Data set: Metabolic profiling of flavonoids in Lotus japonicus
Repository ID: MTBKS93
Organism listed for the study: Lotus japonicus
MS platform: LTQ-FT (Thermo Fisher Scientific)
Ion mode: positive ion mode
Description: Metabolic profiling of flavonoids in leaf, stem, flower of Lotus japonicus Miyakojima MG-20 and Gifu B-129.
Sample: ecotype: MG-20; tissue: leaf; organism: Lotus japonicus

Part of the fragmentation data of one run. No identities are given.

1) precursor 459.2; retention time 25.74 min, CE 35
> (308.8,1000)
> (147.1,309)
> (441.2,64)
> (440.1,35)
> (291.1,30)
> (343.2,24)
> (435.3,22)
> (296.9,20)

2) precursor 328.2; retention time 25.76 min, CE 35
> (283.2,1000)
> (284.1,120)
> (250.9,22)

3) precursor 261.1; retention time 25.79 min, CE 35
> (98.1,1000)
> (261.3,542)
> (242.2,418)
> (244.3,267)
> (243.2,206)
> (144.1,159)
> (218.9,152)
> (220.1,133)
> (140.3,106)
> (214.1,102)
> (99.1,94)
> (186.2,90)
> (118.2,82)
> (216.1,81)
> (126.1,79)
> (216.9,76)
> (215.1,64)
> (204.3,58)

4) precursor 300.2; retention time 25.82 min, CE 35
> (283.2,1000)
> (284.2,29)

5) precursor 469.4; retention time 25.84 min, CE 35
> (235.3,1000)
> (451.1,598)
> (453.2,470)
> (339.2,459)
> (338.1,432)
> (429.0,358)
> (425.1,354)
> (340.2,303)
> (460.4,296)
> (428.3,290)
> (423.0,290)
> (426.2,267)
> (452.1,244)
> (434.4,243)
> (427.6,200)
> (411.0,184)
> (307.0,182)
> (293.3,178)

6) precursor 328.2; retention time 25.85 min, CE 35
> (283.2,1000)
> (284.2,120)
> (251.1,22)

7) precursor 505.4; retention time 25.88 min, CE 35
> (271.2,1000)
> (487.0,235)
> (485.9,159)
> (459.2,106)
> (488.0,76)
> (472.7,74)
> (405.1,72)
> (406.4,67)
> (359.2,65)
> (415.4,63)
> (358.0,60)
> (440.9,59)
> (460.3,59)
> (464.0,57)
> (443.1,56)
> (482.0,55)
> (343.2,52)
> (438.2,51)

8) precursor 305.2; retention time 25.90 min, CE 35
> (289.0,1000)
> (288.2,471)
> (286.0,332)
> (264.9,286)
> (263.0,248)
> (264.0,239)
> (145.0,170)
> (305.2,163)
> (262.3,153)
> (260.1,144)
> (259.0,134)
> (287.0,132)
> (216.8,116)
> (285.0,114)
> (258.2,112)
> (284.0,82)
> (268.5,72)
> (142.1,70)

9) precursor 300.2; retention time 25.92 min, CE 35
> (283.2,1000)
> (284.1,50)

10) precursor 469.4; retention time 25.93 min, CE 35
> (235.3,1000)
> (425.1,672)
> (451.1,642)
> (452.2,494)
> (453.2,464)
> (340.1,342)
> (460.3,340)
> (339.1,319)
> (297.2,306)
> (427.9,305)
> (271.1,298)
> (426.3,294)
> (429.0,281)
> (269.0,277)
> (448.9,271)
> (422.9,265)
> (306.8,255)
> (456.2,220)

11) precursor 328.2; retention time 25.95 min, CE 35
> (283.2,1000)
> (284.2,148)
> (133.1,25)
> (250.9,20)

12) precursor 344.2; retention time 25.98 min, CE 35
> (327.2,1000)
> (328.2,101)

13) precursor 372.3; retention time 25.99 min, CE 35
> (327.2,1000)
> (328.2,170)

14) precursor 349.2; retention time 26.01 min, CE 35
> (303.1,1000)
> (349.2,360)
> (304.1,264)
> (231.9,228)
> (307.9,204)
> (305.2,204)
> (331.2,177)
> (313.2,174)
> (243.6,147)
> (261.3,121)
> (286.9,116)
> (302.2,99)
> (330.4,97)
> (338.7,94)
> (279.7,74)
> (142.1,70)
> (172.0,60)
> (208.7,53)

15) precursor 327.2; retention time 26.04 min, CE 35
> (283.1,1000)
> (133.2,309)
> (177.1,109)
> (239.2,58)
> (221.2,50)
> (265.0,28)
> (309.2,22)

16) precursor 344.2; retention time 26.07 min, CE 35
> (327.2,1000)
> (328.3,99)

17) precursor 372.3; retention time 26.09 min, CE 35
> (327.1,1000)
> (328.2,139)

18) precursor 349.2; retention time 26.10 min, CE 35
> (349.3,1000)
> (303.1,770)
> (231.9,268)
> (331.5,215)
> (305.2,215)
> (300.0,129)
> (315.8,118)
> (306.3,114)
> (191.0,111)
> (302.0,107)
> (186.1,105)
> (266.0,100)
> (311.2,95)
> (289.9,82)
> (293.2,81)
> (217.3,70)
> (236.3,70)
> (314.3,68)

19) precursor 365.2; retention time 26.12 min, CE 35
> (235.1,1000)
> (346.6,136)
> (347.2,112)
> (319.1,78)
> (348.2,54)
> (356.2,53)
> (304.2,44)
> (236.1,39)
> (191.1,26)
> (345.2,26)
> (354.6,22)
> (185.1,21)
> (308.9,21)

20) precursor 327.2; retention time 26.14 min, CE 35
> (283.1,1000)
> (133.0,854)
> (177.0,383)
> (221.0,204)
> (239.2,176)
> (309.1,71)
> (134.1,39)
> (195.2,30)
> (265.2,29)
> (284.2,26)
> (310.1,22)
> (250.8,21)

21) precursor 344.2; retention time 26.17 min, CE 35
> (327.2,1000)
> (328.3,82)

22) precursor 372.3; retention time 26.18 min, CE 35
> (327.1,1000)
> (328.3,137)

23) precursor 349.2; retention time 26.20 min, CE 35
> (349.3,1000)
> (303.0,613)
> (305.3,324)
> (331.2,298)
> (304.0,252)
> (232.1,175)
> (306.3,122)
> (315.7,118)
> (309.2,106)
> (330.2,79)
> (338.8,75)
> (308.3,67)
> (313.1,65)
> (236.6,63)
> (250.3,62)
> (280.2,54)
> (287.2,53)
> (282.3,49)

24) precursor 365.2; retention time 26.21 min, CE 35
> (235.1,1000)
> (347.2,292)
> (346.1,134)
> (244.1,92)
> (355.7,58)
> (321.4,57)
> (348.2,54)
> (323.3,53)
> (324.1,49)
> (322.5,48)
> (276.1,44)
> (185.0,39)
> (236.0,35)
> (333.2,31)
> (303.2,30)
> (295.7,28)
> (301.1,28)
> (318.2,28)

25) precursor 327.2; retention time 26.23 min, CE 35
> (283.1,1000)
> (133.0,454)
> (177.0,153)
> (221.1,102)
> (239.1,80)
> (308.9,68)
> (251.0,35)
> (284.1,26)
> (264.9,22)

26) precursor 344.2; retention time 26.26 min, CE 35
> (327.1,1000)
> (328.1,101)

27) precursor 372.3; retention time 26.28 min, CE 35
> (327.1,1000)
> (328.1,144)

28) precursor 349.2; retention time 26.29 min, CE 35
> (303.2,1000)
> (305.2,526)
> (349.3,463)
> (330.1,340)
> (304.1,231)
> (287.1,192)
> (308.1,171)
> (231.9,161)
> (302.5,122)
> (313.1,117)
> (332.1,96)
> (311.2,88)
> (273.0,83)
> (250.0,83)
> (206.3,82)
> (321.2,76)
> (331.2,68)
> (261.4,66)

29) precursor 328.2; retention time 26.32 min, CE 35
> (283.1,1000)
> (133.0,204)
> (284.2,145)
> (177.0,79)
> (221.1,55)
> (239.1,49)
> (309.1,24)
> (251.0,24)

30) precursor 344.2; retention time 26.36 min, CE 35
> (327.2,1000)
> (328.2,116)

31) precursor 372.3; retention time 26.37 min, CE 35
> (327.2,1000)
> (328.2,140)

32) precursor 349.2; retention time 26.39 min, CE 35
> (303.2,1000)
> (232.0,438)
> (304.2,405)
> (307.5,403)
> (349.3,339)
> (305.2,331)
> (331.4,169)
> (332.2,167)
> (302.0,104)
> (289.9,103)
> (313.3,98)
> (327.6,91)
> (325.2,69)
> (290.9,53)
> (330.2,50)
> (286.8,50)
> (273.1,48)
> (248.8,47)

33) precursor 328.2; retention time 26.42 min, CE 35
> (283.1,1000)
> (133.0,161)
> (284.1,160)
> (177.0,64)
> (221.0,38)
> (239.2,37)
> (251.0,31)
> (252.9,22)

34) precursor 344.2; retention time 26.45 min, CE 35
> (327.1,1000)
> (328.2,81)

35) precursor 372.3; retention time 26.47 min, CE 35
> (327.2,1000)
> (328.2,150)

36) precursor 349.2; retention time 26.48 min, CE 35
> (303.2,1000)
> (232.0,288)
> (308.2,165)
> (349.4,156)
> (307.2,151)
> (304.1,141)
> (330.0,135)
> (328.0,100)
> (331.1,99)
> (302.2,96)
> (305.2,75)
> (171.2,62)
> (332.0,51)
> (136.1,48)
> (243.2,42)
> (267.2,41)
> (271.3,40)
> (290.2,39)

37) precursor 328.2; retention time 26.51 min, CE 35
> (283.2,1000)
> (284.2,150)
> (133.1,146)
> (177.0,66)
> (239.1,35)
> (221.1,31)
> (251.0,25)

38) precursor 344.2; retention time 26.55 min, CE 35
> (327.2,1000)
> (328.2,110)

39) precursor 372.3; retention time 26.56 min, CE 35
> (327.1,1000)
> (328.2,130)

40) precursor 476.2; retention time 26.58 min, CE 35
> (147.1,1000)
> (296.7,946)
> (279.2,134)
> (148.1,89)
> (314.0,85)
> (297.8,69)
> (309.0,28)

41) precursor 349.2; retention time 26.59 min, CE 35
> (303.2,1000)
> (231.9,250)
> (331.3,215)
> (349.2,207)
> (308.0,193)
> (302.5,181)
> (307.1,177)
> (304.2,176)
> (305.1,112)
> (243.4,87)
> (312.2,69)
> (306.0,67)
> (172.2,65)
> (341.4,63)
> (308.9,62)
> (328.6,61)
> (313.2,60)
> (339.3,56)

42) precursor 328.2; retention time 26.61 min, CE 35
> (283.2,1000)
> (133.1,135)
> (284.2,122)
> (177.1,77)
> (221.2,31)
> (239.1,23)
> (251.0,22)

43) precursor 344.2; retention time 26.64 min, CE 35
> (327.2,1000)
> (328.2,94)

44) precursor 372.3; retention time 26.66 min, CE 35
> (327.2,1000)
> (328.2,153)

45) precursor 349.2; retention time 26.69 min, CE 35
> (303.1,1000)
> (232.0,282)
> (305.1,160)
> (349.2,120)
> (307.9,118)
> (331.5,117)
> (304.1,94)
> (330.2,77)
> (338.2,72)
> (302.2,67)
> (313.3,63)
> (330.8,63)
> (307.0,54)
> (287.3,53)
> (244.6,51)
> (312.0,51)
> (186.1,48)
> (249.9,45)

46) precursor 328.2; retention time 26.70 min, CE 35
> (283.1,1000)
> (284.2,144)
> (133.1,121)
> (177.0,60)
> (250.9,33)
> (221.1,30)
> (239.2,23)
> (238.6,20)

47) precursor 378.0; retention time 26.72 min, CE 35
> (310.0,1000)
> (309.2,255)
> (311.1,109)
> (308.0,49)

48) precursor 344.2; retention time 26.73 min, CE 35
> (327.1,1000)
> (328.1,85)
> (255.3,35)

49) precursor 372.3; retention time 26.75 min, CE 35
> (327.2,1000)
> (328.2,132)
> (284.0,21)
> (133.2,21)

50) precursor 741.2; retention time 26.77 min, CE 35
> (417.0,1000)
> (271.1,915)
> (578.9,540)
> (418.0,68)
> (272.2,55)
> (580.0,31)

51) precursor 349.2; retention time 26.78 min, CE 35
> (303.2,1000)
> (261.1,240)
> (349.3,210)
> (331.2,207)
> (305.2,176)
> (304.2,174)
> (262.2,147)
> (231.9,125)
> (302.1,110)
> (274.1,108)
> (306.7,103)
> (307.7,97)
> (286.7,95)
> (330.2,88)
> (309.0,85)
> (324.5,75)
> (260.2,67)
> (313.2,65)

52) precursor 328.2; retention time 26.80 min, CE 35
> (283.1,1000)
> (284.1,122)
> (133.0,98)
> (238.8,77)
> (177.1,60)
> (250.9,33)
> (221.1,29)

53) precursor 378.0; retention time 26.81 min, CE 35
> (310.0,1000)
> (309.2,255)
> (311.0,105)
> (308.0,54)
> (330.9,28)

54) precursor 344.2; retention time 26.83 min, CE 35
> (327.2,1000)
> (255.5,120)
> (328.2,83)

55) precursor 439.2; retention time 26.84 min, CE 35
> (422.1,1000)
> (259.1,309)
> (277.3,199)
> (423.2,135)
> (203.0,131)
> (409.2,109)
> (421.5,102)
> (408.2,84)
> (424.0,78)
> (350.2,72)
> (201.6,61)
> (260.2,61)
> (276.5,55)
> (262.1,55)
> (429.1,51)
> (418.9,45)
> (291.8,38)
> (392.0,33)

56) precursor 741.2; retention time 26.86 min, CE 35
> (417.0,1000)
> (271.1,969)
> (578.9,552)
> (272.1,71)
> (580.0,70)
> (418.0,62)

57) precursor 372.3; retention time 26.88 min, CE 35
> (327.1,1000)
> (328.2,151)

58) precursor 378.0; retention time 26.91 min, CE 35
> (310.0,1000)
> (309.2,204)
> (311.0,116)
> (308.0,63)

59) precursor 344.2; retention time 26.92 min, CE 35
> (327.2,1000)
> (328.2,104)

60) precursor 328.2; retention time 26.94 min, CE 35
> (283.2,1000)
> (284.2,133)
> (133.0,100)
> (177.0,68)
> (317.7,39)
> (250.9,34)
> (221.1,22)

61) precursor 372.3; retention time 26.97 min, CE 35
> (327.2,1000)
> (328.2,139)

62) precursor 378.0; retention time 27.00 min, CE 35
> (309.9,1000)
> (309.1,242)
> (311.0,147)
> (307.9,42)

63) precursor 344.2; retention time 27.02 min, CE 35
> (327.2,1000)
> (328.2,89)

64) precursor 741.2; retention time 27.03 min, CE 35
> (417.0,1000)
> (579.0,956)
> (271.1,943)
> (579.9,77)
> (272.1,58)
> (418.1,50)

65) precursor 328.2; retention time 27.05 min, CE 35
> (283.1,1000)
> (177.0,221)
> (284.1,150)
> (133.0,97)
> (251.0,38)
> (178.1,36)
> (239.2,26)
> (221.1,24)
> (309.0,21)

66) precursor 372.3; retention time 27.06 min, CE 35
> (327.1,1000)
> (328.2,144)

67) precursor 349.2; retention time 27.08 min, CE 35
> (303.1,1000)
> (232.0,309)
> (303.9,213)
> (201.2,211)
> (298.8,161)
> (305.1,158)
> (331.1,151)
> (301.9,149)
> (307.2,130)
> (308.0,118)
> (349.3,116)
> (311.1,87)
> (329.9,81)
> (332.1,70)
> (340.8,69)
> (150.1,68)
> (313.6,66)
> (243.8,61)

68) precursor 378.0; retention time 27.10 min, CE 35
> (310.0,1000)
> (309.2,248)
> (310.9,136)
> (307.9,49)

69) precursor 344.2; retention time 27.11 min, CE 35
> (327.1,1000)
> (328.3,91)

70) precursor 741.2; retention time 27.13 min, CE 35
> (271.1,1000)
> (417.0,995)
> (578.9,944)
> (418.1,102)
> (580.0,86)
> (272.2,81)

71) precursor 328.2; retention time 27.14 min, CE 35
> (283.2,1000)
> (284.1,148)
> (133.0,87)
> (177.0,85)
> (251.0,44)
> (221.0,26)
> (239.3,23)

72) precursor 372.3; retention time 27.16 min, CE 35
> (327.2,1000)
> (328.1,140)

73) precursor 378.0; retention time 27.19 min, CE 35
> (310.0,1000)
> (309.2,233)
> (310.9,138)
> (308.0,66)

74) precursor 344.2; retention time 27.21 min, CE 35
> (327.2,1000)
> (165.1,121)
> (328.2,84)
> (147.1,79)
> (309.0,30)
